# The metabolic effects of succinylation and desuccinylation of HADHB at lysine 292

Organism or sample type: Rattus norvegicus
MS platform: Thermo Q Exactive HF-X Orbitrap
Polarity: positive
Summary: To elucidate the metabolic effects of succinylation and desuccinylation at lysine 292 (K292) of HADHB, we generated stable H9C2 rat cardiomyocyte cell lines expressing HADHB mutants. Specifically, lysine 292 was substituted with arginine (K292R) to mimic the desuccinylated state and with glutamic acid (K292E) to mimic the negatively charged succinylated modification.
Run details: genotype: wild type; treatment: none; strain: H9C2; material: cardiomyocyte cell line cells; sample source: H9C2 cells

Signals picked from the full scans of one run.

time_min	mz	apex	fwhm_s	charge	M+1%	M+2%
5.25	179.0635	1.1e7	4	-	-	-
5.37	524.2073	1.1e7	5	1	27	-
5.38	246.1516	6.8e7	7	1	13	4
5.39	213.1431	2.1e7	10	2	30	-
5.40	558.2277	1.7e7	4	1	31	15
5.42	251.1282	1.9e7	4	1	14	-
5.48	377.2977	2.3e7	4	1	37	8
5.57	310.2167	1.1e7	10	1	26	-
5.60	87.0446	2.2e7	8	1	6	-
5.62	274.2745	8.0e8	9	1	18	2
5.62	228.1493	3.8e7	4	1	13	-
5.62	205.1433	1.5e7	8	1	11	-
5.65	318.2991	5.5e8	10	1	21	2
5.65	111.0206	6.9e7	80	-	-	-
5.65	230.2482	4.9e7	13	1	16	-
5.65	112.0183	3.2e7	71	-	-	-
5.65	131.5338	1.9e7	63	-	-	-
5.68	362.3263	1.5e8	10	1	24	3
5.69	406.3515	3.7e7	11	1	26	4
5.72	192.1382	1.9e7	4	1	16	-
5.73	166.1229	1.7e7	4	1	9	-
5.73	290.2684	1.4e7	11	1	21	-
5.75	83.0610	1.9e8	71	-	-	-
5.77	89.0714	1.1e7	49	-	-	-
5.78	228.1955	1.4e8	7	1	14	1
5.78	181.1221	1.2e7	4	-	-	-
5.80	102.0344	3.2e7	209	-	-	-
5.84	260.1680	3.6e7	11	1	14	4
5.86	216.1955	1.2e7	4	1	14	-
5.87	158.1538	3.4e7	5	1	8	-
5.87	512.3340	1.4e7	5	1	27	-
5.89	223.0640	3.5e8	4	-	-	-
5.89	224.0630	6.1e7	4	-	-	-
5.89	264.0905	3.6e7	4	-	-	-
5.89	225.0605	3.4e7	4	-	-	-
5.89	248.0592	2.2e7	5	-	-	-
5.89	225.0424	1.9e7	5	-	-	-
5.89	250.0382	1.2e7	5	-	-	-
5.89	244.2637	1.2e7	18	1	17	-
5.92	285.0881	1.2e7	5	-	-	-
